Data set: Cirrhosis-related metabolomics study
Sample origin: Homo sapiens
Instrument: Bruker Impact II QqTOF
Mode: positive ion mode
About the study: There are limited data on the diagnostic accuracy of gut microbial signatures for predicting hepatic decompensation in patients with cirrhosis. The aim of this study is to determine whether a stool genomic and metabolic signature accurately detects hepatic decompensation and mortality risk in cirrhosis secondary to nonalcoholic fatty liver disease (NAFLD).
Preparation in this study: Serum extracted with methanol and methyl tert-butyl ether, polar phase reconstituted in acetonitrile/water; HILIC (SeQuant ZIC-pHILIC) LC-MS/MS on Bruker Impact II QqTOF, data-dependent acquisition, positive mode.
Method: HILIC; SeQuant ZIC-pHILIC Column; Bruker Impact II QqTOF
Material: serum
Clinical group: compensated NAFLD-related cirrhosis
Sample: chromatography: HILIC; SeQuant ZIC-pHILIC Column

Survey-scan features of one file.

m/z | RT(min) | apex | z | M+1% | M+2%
230.995 | 12.83 | 1.1e3 | - | - | -
313.216 | 12.83 | 9.0e2 | - | - | -
252.978 | 12.83 | 6.2e2 | - | - | -
314.223 | 12.84 | 1.2e3 | - | - | -
137.983 | 12.88 | 1.3e3 | - | - | -
329.211 | 12.89 | 6.5e2 | - | - | -
159.050 | 12.91 | 5.1e2 | - | - | -
228.196 | 12.91 | 4.9e2 | - | - | -
496.343 | 12.92 | 9.0e2 | - | - | -
130.050 | 12.92 | 7.9e2 | - | - | -
175.028 | 12.95 | 5.9e2 | - | - | -
332.141 | 13.00 | 8.1e2 | - | - | -
170.092 | 13.03 | 1.9e3 | - | - | -
116.071 | 13.03 | 5.4e2 | - | - | -
119.090 | 13.03 | 5.3e2 | - | - | -
264.219 | 13.06 | 4.6e2 | - | - | -
108.056 | 13.08 | 1.6e3 | - | - | -
111.075 | 13.10 | 5.6e2 | - | - | -
333.127 | 13.16 | 5.5e2 | - | - | -
130.050 | 13.22 | 4.6e2 | - | - | -
159.050 | 13.25 | 5.9e2 | - | - | -
116.986 | 13.25 | 4.4e2 | - | - | -
158.996 | 13.25 | 4.8e2 | - | - | -
125.071 | 13.26 | 5.5e2 | - | - | -
131.118 | 13.26 | 5.3e2 | - | - | -
141.040 | 13.26 | 5.3e2 | - | - | -
132.103 | 13.27 | 4.8e2 | - | - | -
315.234 | 13.33 | 6.1e2 | - | - | -
81.031 | 13.33 | 5.7e2 | - | - | -
264.217 | 13.37 | 4.3e2 | - | - | -
114.066 | 13.38 | 2.0e3 | - | - | -
102.128 | 13.38 | 4.1e2 | - | - | -
158.996 | 13.39 | 5.7e2 | - | - | -
194.117 | 13.39 | 4.3e2 | - | - | -
332.140 | 13.40 | 9.5e2 | - | - | -
175.027 | 13.41 | 6.1e2 | - | - | -
333.126 | 13.43 | 5.6e2 | - | - | -
132.102 | 13.43 | 4.9e2 | - | - | -
311.200 | 13.53 | 7.6e2 | - | - | -
200.040 | 13.54 | 1.1e3 | - | - | -
175.028 | 13.56 | 4.9e2 | - | - | -
247.209 | 13.58 | 5.1e2 | - | - | -
158.997 | 13.64 | 6.1e2 | - | - | -
116.986 | 13.65 | 4.4e2 | - | - | -
98.976 | 13.69 | 1.6e3 | - | - | -
132.102 | 13.69 | 4.2e2 | - | - | -
175.028 | 13.70 | 6.5e2 | - | - | -
159.051 | 13.70 | 5.6e2 | - | - | -
217.037 | 13.71 | 5.5e2 | - | - | -
162.112 | 13.72 | 4.8e2 | - | - | -
159.049 | 13.75 | 5.1e2 | - | - | -
158.997 | 13.78 | 4.8e2 | - | - | -
315.230 | 13.83 | 4.5e2 | - | - | -
332.143 | 13.87 | 7.3e2 | - | - | -
116.986 | 13.93 | 4.7e2 | - | - | -
311.200 | 13.94 | 6.6e2 | - | - | -
159.050 | 13.97 | 5.6e2 | - | - | -
131.118 | 13.97 | 4.9e2 | - | - | -
332.138 | 14.01 | 6.1e2 | - | - | -
102.128 | 14.04 | 6.1e2 | - | - | -
125.071 | 14.07 | 4.4e2 | - | - | -
148.059 | 14.11 | 7.9e2 | - | - | -
332.141 | 14.11 | 6.0e2 | - | - | -
177.007 | 14.13 | 4.4e2 | - | - | -
175.028 | 14.14 | 7.7e2 | - | - | -
81.031 | 14.15 | 6.4e2 | - | - | -
170.092 | 14.21 | 6.6e2 | - | - | -
332.143 | 14.24 | 5.5e2 | - | - | -
311.200 | 14.24 | 6.6e2 | - | - | -
315.231 | 14.24 | 4.9e2 | - | - | -
81.031 | 14.28 | 5.3e2 | - | - | -
102.127 | 14.36 | 4.3e2 | - | - | -
224.112 | 14.39 | 9.3e2 | - | - | -
332.141 | 14.41 | 5.5e2 | - | - | -
264.217 | 14.41 | 4.3e2 | - | - | -
104.107 | 14.42 | 5.9e2 | - | - | -
175.028 | 14.42 | 5.9e2 | - | - | -
228.196 | 14.46 | 5.6e2 | - | - | -
217.038 | 14.49 | 4.1e2 | - | - | -
119.089 | 14.50 | 5.2e2 | - | - | -
132.102 | 14.53 | 5.7e2 | - | - | -
130.086 | 14.55 | 5.0e2 | - | - | -
204.153 | 14.57 | 1.2e3 | - | - | -
332.140 | 14.57 | 4.5e2 | - | - | -
190.163 | 14.58 | 6.0e2 | - | - | -
116.986 | 14.61 | 4.1e2 | - | - | -
130.086 | 14.63 | 5.7e2 | - | - | -
116.071 | 14.66 | 4.9e2 | - | - | -
200.038 | 14.68 | 6.1e2 | - | - | -
125.071 | 14.71 | 4.0e2 | - | - | -
177.007 | 14.73 | 5.0e2 | - | - | -
81.031 | 14.76 | 6.1e2 | - | - | -
102.128 | 14.76 | 5.8e2 | - | - | -
132.101 | 14.78 | 3.7e2 | - | - | -
264.217 | 14.79 | 4.8e2 | - | - | -
158.996 | 14.80 | 5.6e2 | - | - | -
130.086 | 14.81 | 5.9e2 | - | - | -
116.071 | 14.81 | 5.5e2 | - | - | -
332.142 | 14.81 | 5.4e2 | - | - | -
311.201 | 14.85 | 7.4e2 | - | - | -
